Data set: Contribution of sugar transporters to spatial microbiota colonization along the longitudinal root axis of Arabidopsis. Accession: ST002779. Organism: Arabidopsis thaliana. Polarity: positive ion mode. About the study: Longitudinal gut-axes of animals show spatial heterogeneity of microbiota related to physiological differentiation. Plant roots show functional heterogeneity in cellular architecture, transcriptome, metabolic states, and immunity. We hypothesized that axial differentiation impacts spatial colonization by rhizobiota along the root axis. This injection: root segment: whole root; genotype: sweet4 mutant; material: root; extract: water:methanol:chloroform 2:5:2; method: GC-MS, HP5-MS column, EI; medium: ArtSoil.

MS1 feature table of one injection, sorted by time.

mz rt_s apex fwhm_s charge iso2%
160.1 506 3.6e3 2 - -
104.0 506 3.3e3 3 - -
143.0 506 2.9e3 4 - -
89.0 506 2.9e3 3 - -
102.0 506 3.0e3 3 - -
103.0 507 1.3e4 3 - -
144.0 507 1.2e4 2 - -
146.0 507 1.0e4 2 - -
100.0 507 9.1e3 2 - -
74.1 507 9.0e3 3 - -
234.1 507 7.8e3 1 1 9
118.0 507 5.3e3 4 - -
158.0 507 3.4e3 2 - -
114.1 507 3.3e3 2 - -
188.1 507 2.8e3 2 - -
88.0 507 2.6e3 2 - -
219.1 507 8.4e3 1 1 14
140.1 507 3.2e3 2 - -
101.0 507 2.9e3 2 - -
61.0 507 2.7e3 3 - -
141.1 507 7.5e3 2 - -
113.1 507 6.9e3 2 - -
84.1 507 1.2e4 2 - -
99.1 507 1.2e4 2 - -
70.1 507 9.8e3 2 - -
97.0 507 3.8e3 2 - -
98.1 507 3.7e3 3 - -
112.1 507 2.4e3 2 - -
155.1 508 5.6e3 2 - -
67.0 508 3.0e3 2 - -
228.1 509 8.7e3 1 1 13
125.0 510 3.2e3 2 - -
211.1 510 3.2e3 2 1 11
171.1 510 4.4e3 2 - -
186.0 511 5.1e3 2 1 -
116.0 514 3.2e3 2 - -
133.0 514 2.0e4 2 - -
262.1 514 1.4e4 1 1 17
114.0 514 7.6e3 1 - -
117.0 514 6.8e3 2 - -
172.0 514 6.0e3 2 - -
188.0 514 4.6e3 2 - -
146.1 514 3.7e3 2 - -
158.0 514 2.6e3 2 - -
119.0 514 2.5e3 2 - -
144.0 514 2.4e3 2 - -
128.1 515 2.9e3 2 - -
189.0 515 2.4e3 2 - -
259.0 515 4.0e3 1 1 -
180.0 515 3.1e3 2 - -
201.1 516 2.7e3 1 - -
232.1 517 6.6e3 1 1 12
100.0 517 4.8e3 3 - -
260.1 517 3.2e3 1 - -
99.1 518 1.6e4 1 - -
83.0 518 6.4e3 2 - -
68.0 518 2.2e3 2 - -
113.1 519 1.6e4 3 - -
70.1 519 1.4e4 3 - -
84.1 519 1.3e4 1 - -
155.1 519 1.1e4 1 - -
156.1 519 5.8e3 1 - -
128.1 519 5.7e3 2 - -
112.1 519 5.4e3 2 - -
169.0 519 3.9e3 3 - -
98.0 519 3.8e3 3 - -
111.1 519 3.0e3 2 - -
141.1 519 2.5e3 2 - -
82.0 519 2.3e3 2 - -
173.1 519 6.7e3 1 - -
126.0 519 1.0e4 3 - -
97.0 519 3.3e3 3 - -
204.1 519 1.5e4 1 - -
129.1 519 1.3e4 2 - -
373.1 519 1.1e4 2 1 23
217.1 519 7.1e3 2 - -
293.1 519 4.0e3 1 1 -
114.1 519 2.9e3 1 - -
175.0 519 1.3e4 2 - -
203.0 519 1.3e4 2 - -
101.0 519 8.4e3 2 - -
197.9 519 3.0e3 1 - -
61.0 520 2.0e4 2 1 -
116.0 520 1.7e4 2 - -
89.0 520 1.5e4 2 - -
104.0 520 1.4e4 2 - -
143.0 520 3.9e3 2 - -
311.1 520 3.2e3 2 - -
215.0 520 2.3e3 2 - -
178.0 520 2.1e4 2 - -
107.0 520 2.0e4 2 1 22
239.0 520 1.9e4 2 1 29
145.0 520 1.7e4 2 - -
120.0 520 1.6e4 2 - -
176.0 520 1.1e4 2 - -
161.0 520 1.1e4 2 - -
387.2 520 1.0e4 1 1 19
91.0 520 9.0e3 2 - -
102.0 520 8.2e3 2 - -
106.0 520 6.5e3 2 - -
252.0 520 4.9e3 2 - -
96.0 520 3.9e3 2 - -
88.0 520 3.6e3 2 - -
312.1 520 3.2e3 2 - -
162.0 520 3.1e3 2 - -
295.1 520 2.8e3 2 - -
93.0 520 2.5e3 3 - -
359.0 520 2.5e3 2 1 19
386.1 520 2.2e3 1 - -
281.0 520 2.1e3 2 - -
89.8 520 7.3e3 2 - -
237.0 520 5.9e3 2 - -
224.0 522 4.1e3 2 - -
254.1 522 3.5e3 2 - -
238.0 522 3.0e3 2 - -
286.1 523 3.3e3 1 - -
146.1 523 7.3e3 2 - -
144.0 523 2.9e3 2 - -
71.1 524 1.9e4 2 - -
85.1 524 1.5e4 2 - -
173.0 524 1.4e4 2 1 -
129.0 524 7.2e3 2 - -
101.0 524 6.4e3 2 - -
99.1 524 4.2e3 2 - -
116.0 524 3.7e3 2 - -
162.9 525 6.3e3 2 1 -
164.9 525 3.0e3 2 - -
120.9 525 2.4e3 2 - -
181.0 526 1.9e4 2 1 -
155.0 526 1.6e4 2 1 -
171.0 526 6.3e3 2 - -
136.9 526 5.6e3 2 1 27
83.0 527 3.1e3 3 - -
265.0 527 2.3e3 2 1 -
211.1 527 6.7e3 2 1 -
68.0 527 3.3e3 2 - -
112.1 527 2.5e3 2 - -
183.0 528 1.5e4 1 - -
341.0 528 2.7e3 2 - -
231.0 529 8.2e3 1 1 11
136.0 530 1.9e4 1 1 6
106.0 530 1.1e4 2 - -
129.0 532 3.2e3 2 - -
146.1 532 1.5e4 2 - -
204.1 532 2.2e3 2 - -
132.0 532 8.7e3 2 - -
220.1 532 7.8e3 2 - -
80.7 532 3.3e3 2 - -
87.0 532 3.2e3 3 - -
248.0 532 2.8e3 1 1 -
221.0 532 2.7e3 2 1 -
114.0 532 2.7e3 2 - -
128.0 532 2.7e3 4 - -
210.9 532 2.7e3 2 - -
260.1 532 2.3e3 1 - -
86.0 533 3.0e3 4 - -
232.1 534 2.0e4 2 1 11
216.1 534 1.1e4 2 - -
100.1 534 1.0e4 3 - -
116.0 534 6.4e3 2 - -
101.0 534 3.1e3 4 - -
217.0 534 3.1e3 3 - -
108.6 534 4.5e3 1 - -
157.0 534 2.5e3 2 - -
68.0 534 2.4e3 2 - -
341.0 536 2.6e3 1 1 28
160.0 536 2.3e3 2 - -
141.1 536 3.5e3 2 - -
156.1 536 3.4e3 2 - -
85.1 536 1.4e4 2 - -
71.1 536 1.2e4 2 - -
84.1 536 5.4e3 2 - -
155.1 536 2.5e3 2 - -
117.0 540 7.5e3 4 - -
256.0 540 2.7e3 1 1 -
112.0 541 4.0e3 2 - -
162.0 541 2.9e3 1 - -
217.1 541 3.2e3 4 - -
86.0 541 1.4e4 1 - -
100.0 541 7.7e3 2 - -
246.1 541 2.4e3 2 - -
276.1 542 9.3e3 1 1 16
101.0 542 2.5e3 2 - -
115.0 542 3.1e3 2 - -
172.0 542 1.4e4 2 - -
133.0 542 1.1e4 2 - -
129.0 542 9.6e3 2 - -
173.0 542 8.4e3 2 - -
116.0 542 6.1e3 2 - -
218.1 542 4.9e3 1 1 11
61.0 542 2.9e3 2 - -
262.1 542 2.5e3 1 - -
145.0 542 2.2e3 2 - -
183.0 543 4.2e3 1 - -
156.1 543 3.0e3 2 - -
98.0 545 2.3e3 2 - -
430.1 546 8.0e3 2 - -
325.9 546 2.8e3 1 - -
429.1 546 1.7e4 2 - -
325.0 546 7.5e3 1 - -
